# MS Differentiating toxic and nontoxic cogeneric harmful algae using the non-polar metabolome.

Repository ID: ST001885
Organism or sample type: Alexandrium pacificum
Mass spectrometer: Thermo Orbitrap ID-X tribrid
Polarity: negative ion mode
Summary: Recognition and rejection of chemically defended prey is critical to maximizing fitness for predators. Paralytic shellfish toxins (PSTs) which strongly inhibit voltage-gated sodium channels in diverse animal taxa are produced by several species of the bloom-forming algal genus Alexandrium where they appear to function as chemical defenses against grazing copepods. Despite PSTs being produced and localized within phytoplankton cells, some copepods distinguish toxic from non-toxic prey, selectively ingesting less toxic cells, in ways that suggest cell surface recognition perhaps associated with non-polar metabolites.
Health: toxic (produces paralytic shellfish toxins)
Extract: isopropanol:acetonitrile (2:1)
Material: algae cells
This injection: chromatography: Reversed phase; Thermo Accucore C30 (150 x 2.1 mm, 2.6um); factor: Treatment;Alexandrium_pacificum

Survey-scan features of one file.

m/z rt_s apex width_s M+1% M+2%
509.458 224 2.4e5 4 44 -
695.526 224 2.1e5 3 42 -
695.631 224 2.0e5 6 - -
608.246 224 1.8e5 3 - -
707.619 224 1.6e5 7 57 -
651.557 224 1.6e5 9 46 -
539.469 224 1.5e5 8 - -
437.023 224 1.3e5 11 - -
815.452 224 1.3e5 4 - -
680.591 224 1.2e5 8 - -
721.562 224 1.1e5 5 - -
902.636 224 1.1e5 9 - -
968.684 224 1.1e5 6 65 -
819.574 224 6.9e5 4 62 15
715.500 224 3.5e5 4 40 -
1239.652 224 3.4e5 3 61 -
293.176 224 3.2e5 9 - -
709.526 224 2.8e5 6 48 -
451.416 224 2.6e5 9 36 -
693.604 224 2.6e5 11 - -
833.554 224 1.5e5 4 - -
323.013 224 1.4e5 15 - -
969.756 224 1.3e5 4 - -
816.519 224 1.3e5 5 - -
535.474 224 1.2e5 11 - -
817.522 224 1.1e5 4 - -
387.026 224 1.1e5 8 - -
647.537 225 7.0e5 5 34 14
789.516 225 6.5e5 4 60 -
507.443 225 3.7e5 6 - -
299.099 225 3.6e5 11 - -
439.416 225 3.0e5 11 40 -
842.579 225 2.4e5 7 68 -
345.104 225 1.9e5 11 - -
800.478 225 1.3e5 3 - -
841.547 225 1.2e5 4 - -
1139.621 225 1.5e5 3 - -
693.471 226 2.4e5 4 37 -
776.545 226 1.2e5 4 - -
688.516 226 6.2e5 4 43 -
635.453 226 6.1e5 4 40 -
748.498 226 4.0e5 3 39 -
649.577 226 2.3e5 11 - -
794.488 226 2.2e5 2 - -
1027.583 226 1.8e5 2 - -
670.482 226 1.8e5 3 - -
508.446 226 1.5e5 6 - -
691.588 226 1.3e5 10 - -
859.667 226 1.3e5 5 84 -
906.631 226 1.2e5 3 - -
756.503 226 1.1e5 2 - -
655.458 227 4.5e5 3 32 -
698.468 227 4.1e5 3 - -
905.544 227 3.2e5 4 61 -
607.567 227 3.1e5 3 37 -
765.516 227 2.2e5 9 - -
647.433 227 1.7e5 2 - -
757.574 227 1.6e5 9 - -
453.432 227 1.6e5 3 - -
634.505 227 1.5e5 3 43 -
916.535 227 1.4e5 3 - -
707.510 227 1.3e5 3 - -
875.562 227 1.3e5 3 67 -
933.539 227 1.2e5 6 - -
816.535 227 1.1e5 3 - -
779.499 227 2.3e5 4 57 38
1455.056 228 2.9e5 3 95 52
912.582 229 6.6e5 9 62 22
837.568 229 1.2e5 7 - -
1519.090 230 2.4e5 4 - -
173.435 230 1.4e5 9 - -
784.573 230 1.9e5 6 - -
766.519 230 1.2e5 9 - -
784.563 231 1.4e5 2 - -
1607.172 231 4.6e5 7 101 56
1520.094 231 2.2e5 4 62 18
1544.160 231 2.0e5 4 99 44
716.487 231 1.3e5 5 - -
785.573 232 1.2e5 4 - -
1610.181 232 1.2e5 7 - -
846.529 233 3.6e5 4 70 -
367.264 233 1.6e5 4 - -
441.407 233 1.1e5 4 - -
623.468 233 5.9e5 6 50 -
551.469 233 2.2e5 4 28 -
675.482 233 1.7e5 6 - -
857.651 233 1.3e5 4 80 -
802.561 233 1.2e5 11 - -
788.590 233 1.1e5 4 54 -
521.459 234 3.6e5 4 30 -
649.577 234 3.0e5 5 44 -
693.604 234 2.2e5 7 58 -
899.605 234 2.2e5 3 69 -
624.565 234 2.1e5 6 - -
746.543 234 1.6e5 9 51 -
521.495 234 1.5e5 7 - -
730.503 234 1.4e5 4 - -
870.610 235 6.3e5 4 63 16
635.562 235 4.1e5 5 42 13
972.627 235 3.6e5 4 66 24
